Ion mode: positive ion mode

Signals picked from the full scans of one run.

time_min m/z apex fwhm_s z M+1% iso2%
16.00 705.640 2.2e1 4 - - -
16.00 514.491 2.0e1 8 - - -
16.00 182.192 1.9e1 14 - - -
16.01 144.984 7.4e1 17 - - -
16.01 538.501 6.3e1 3 - - -
16.01 397.275 5.3e1 9 - - -
16.01 596.575 4.9e1 4 - - -
16.01 631.558 3.9e1 9 - - -
16.01 570.551 2.4e1 5 - - -
16.01 145.958 2.4e1 7 - - -
16.01 226.947 2.0e1 3 - - -
16.01 472.458 1.5e1 5 - - -
16.02 582.557 7.3e1 11 - - -
16.02 642.554 4.5e1 5 - - -
16.02 937.497 4.1e1 11 - - -
16.02 589.512 3.7e1 12 - - -
16.02 273.165 2.4e1 4 - - -
16.02 100.019 1.7e1 4 - - -
16.02 650.594 6.7e1 4 - - -
16.02 562.497 6.5e1 5 - - -
16.02 512.493 4.1e1 8 - - -
16.02 310.720 3.4e1 3 - - -
16.03 582.545 7.9e1 5 - - -
16.03 644.569 5.1e1 4 - - -
16.03 574.498 4.4e1 4 - - -
16.03 555.535 3.6e1 4 - - -
16.03 673.598 3.0e1 6 - - -
16.03 494.440 2.5e1 7 - - -
16.03 103.964 2.4e1 5 - - -
16.03 495.436 2.0e1 3 - - -
16.03 726.630 1.7e1 6 - - -
16.03 391.264 1.5e1 3 - - -
16.04 621.558 6.0e1 10 - - -
16.04 184.982 5.3e1 8 - - -
16.04 441.288 5.2e1 4 - - -
16.04 658.577 5.2e1 9 - - -
16.04 676.627 5.2e1 8 - - -
16.04 518.421 2.0e1 4 - - -
16.04 223.988 1.9e1 8 - - -
16.05 672.580 4.2e1 10 - - -
16.05 649.595 3.9e1 9 - - -
16.05 661.605 2.7e1 5 - - -
16.05 470.438 2.1e1 4 - - -
16.06 636.594 7.7e1 34 - - -
16.06 590.526 7.2e1 5 - - -
16.06 553.512 4.1e1 9 - - -
16.06 141.982 3.4e1 7 - - -
16.06 691.628 2.8e1 6 - - -
16.06 521.448 2.7e1 10 - - -
16.07 686.590 3.8e1 6 - - -
16.07 583.545 3.2e1 4 - - -
16.07 563.494 3.1e1 3 - - -
16.07 103.960 1.7e1 3 - - -
16.08 540.515 6.4e1 6 - - -
16.08 534.461 5.1e1 7 - - -
16.08 579.519 4.9e1 10 - - -
16.08 666.619 4.5e1 7 - - -
16.08 686.603 3.2e1 4 - - -
16.08 523.459 2.7e1 7 - - -
16.08 215.123 2.6e1 15 - - -
16.08 728.655 2.3e1 3 - - -
16.08 182.957 2.0e1 3 - - -
16.08 500.499 1.5e1 3 - - -
16.08 604.538 7.8e1 17 - - -
16.08 548.477 5.5e1 5 - - -
16.08 609.563 4.7e1 13 - - -
16.08 676.614 4.7e1 4 - - -
16.08 551.498 3.1e1 3 - - -
16.08 696.600 2.9e1 9 - - -
16.08 575.500 2.6e1 4 - - -
16.09 623.589 4.2e1 6 - - -
16.09 532.448 2.9e1 7 - - -
16.10 616.539 6.9e1 3 - - -
16.10 637.591 4.5e1 6 - - -
16.10 700.615 4.2e1 13 - - -
16.10 631.544 3.9e1 5 - - -
16.10 704.652 2.9e1 5 - - -
16.11 622.576 8.1e1 24 - - -
16.11 576.504 7.2e1 5 - - -
16.11 562.488 4.6e1 2 - - -
16.11 591.521 4.2e1 6 - - -
16.11 146.985 3.8e1 24 - - -
16.11 677.616 3.4e1 13 - - -
16.11 519.426 1.8e1 5 - - -
16.11 839.440 1.6e1 4 - - -
16.12 634.585 8.1e1 5 - - -
16.12 554.526 7.1e1 12 1 39 -
16.12 652.611 4.9e1 6 - - -
16.12 690.634 4.9e1 6 - - -
16.12 605.544 4.5e1 7 - - -
16.12 670.560 3.5e1 3 - - -
16.12 584.563 3.3e1 7 - - -
16.12 583.559 3.2e1 4 - - -
16.12 689.614 2.9e1 3 - - -
16.13 568.532 7.6e1 7 - - -
16.13 650.607 7.2e1 12 - - -
16.13 550.503 7.0e1 3 - - -
16.13 524.476 5.1e1 6 1 52 -
16.13 567.525 4.3e1 6 - - -
16.13 666.648 4.0e1 3 - - -
16.13 639.607 3.4e1 6 - - -
16.13 563.488 3.2e1 3 - - -
16.13 611.583 2.6e1 8 - - -
16.13 129.993 2.3e1 5 - - -
16.13 685.573 1.9e1 6 - - -
16.13 497.455 1.5e1 8 - - -
16.13 725.632 1.5e1 4 - - -
16.13 592.543 8.2e1 5 - - -
16.13 578.532 8.1e1 2 - - -
16.13 674.606 6.1e1 35 - - -
16.13 567.537 5.6e1 6 - - -
16.13 607.542 4.7e1 3 - - -
16.13 542.520 3.3e1 9 - - -
16.13 663.603 3.2e1 5 - - -
16.13 689.624 2.6e1 5 - - -
16.13 511.471 1.8e1 14 - - -
16.13 600.397 1.6e1 3 - - -
16.14 562.502 6.6e1 2 - - -
16.14 536.477 5.3e1 4 - - -
16.14 593.536 4.7e1 5 - - -
16.15 651.605 4.8e1 11 - - -
16.15 714.649 3.6e1 6 - - -
16.15 615.520 3.4e1 3 - - -
16.15 673.577 2.6e1 4 - - -
16.16 635.581 4.7e1 5 - - -
16.16 565.511 4.3e1 7 - - -
16.16 397.277 3.2e1 10 - - -
16.16 103.960 2.7e1 5 - - -
16.16 585.433 1.8e1 4 - - -
16.16 760.698 1.4e1 4 - - -
16.17 671.579 3.8e1 3 - - -
16.17 563.506 3.1e1 4 - - -
16.17 572.485 3.0e1 8 - - -
16.17 212.198 2.0e1 3 - - -
16.18 622.588 7.9e1 4 - - -
16.18 576.513 6.3e1 14 - - -
16.18 660.605 5.1e1 3 - - -
16.18 675.606 2.8e1 3 - - -
16.18 229.135 2.3e1 7 - - -
16.18 251.181 2.3e1 3 - - -
16.18 240.227 2.2e1 4 - - -
16.19 662.612 6.9e1 14 - - -
16.19 226.949 3.7e1 9 - - -
16.19 535.460 2.7e1 8 - - -
16.19 665.628 2.4e1 2 - - -
16.19 484.457 2.4e1 10 - - -
16.19 507.426 1.6e1 5 - - -
16.19 624.591 7.0e1 9 - - -
16.19 690.626 5.2e1 3 - - -
16.19 595.555 5.0e1 7 - - -
16.19 609.561 4.9e1 5 - - -
16.19 643.547 3.0e1 4 - - -
16.19 713.608 2.2e1 5 - - -
16.19 699.590 2.2e1 3 - - -
16.19 523.475 1.9e1 4 - - -
16.19 112.520 1.6e1 15 - - -
16.20 632.559 8.0e1 21 - - -
16.20 658.573 4.9e1 10 - - -
16.20 628.526 3.9e1 4 - - -
16.20 698.607 2.6e1 5 - - -
16.21 622.574 8.2e1 2 - - -
16.21 648.594 7.3e1 22 - - -
16.21 616.534 5.9e1 7 - - -
16.21 565.502 5.3e1 4 - - -
16.21 672.592 4.9e1 10 - - -
16.21 684.590 3.9e1 7 1 54 -
16.21 146.986 3.5e1 6 - - -
16.21 659.574 3.4e1 9 - - -
16.21 575.478 3.2e1 6 - - -
16.21 215.116 1.7e1 3 - - -
16.21 102.133 1.7e1 8 - - -
16.22 618.552 7.6e1 17 - - -
16.22 582.550 7.3e1 5 - - -
16.22 536.487 5.7e1 14 - - -
16.22 644.559 5.1e1 6 - - -
16.22 526.503 5.0e1 17 - - -
16.22 548.484 4.8e1 14 - - -
16.22 553.507 3.9e1 6 - - -
16.22 547.461 3.1e1 11 - - -
16.22 937.496 2.8e1 4 - - -
16.22 718.674 2.7e1 6 - - -
16.22 601.501 2.5e1 6 - - -
16.22 770.675 1.4e1 5 - - -
16.23 604.541 7.9e1 7 - - -
16.23 614.523 4.3e1 10 - - -
16.23 688.627 4.2e1 6 - - -
16.23 665.608 3.9e1 5 - - -
16.23 413.254 3.5e1 4 - - -
16.23 541.516 2.9e1 5 - - -
16.23 532.449 2.8e1 6 - - -
16.23 712.618 2.3e1 5 - - -
16.23 223.987 1.5e1 5 - - -
16.24 652.613 5.7e1 6 - - -
16.24 524.478 5.1e1 10 - - -
16.24 593.536 5.0e1 3 - - -
16.24 688.615 4.5e1 16 - - -
16.24 273.157 2.8e1 6 - - -
16.24 265.951 2.6e1 4 - - -
16.24 523.470 2.5e1 6 - - -
16.24 136.025 1.8e1 23 - - -
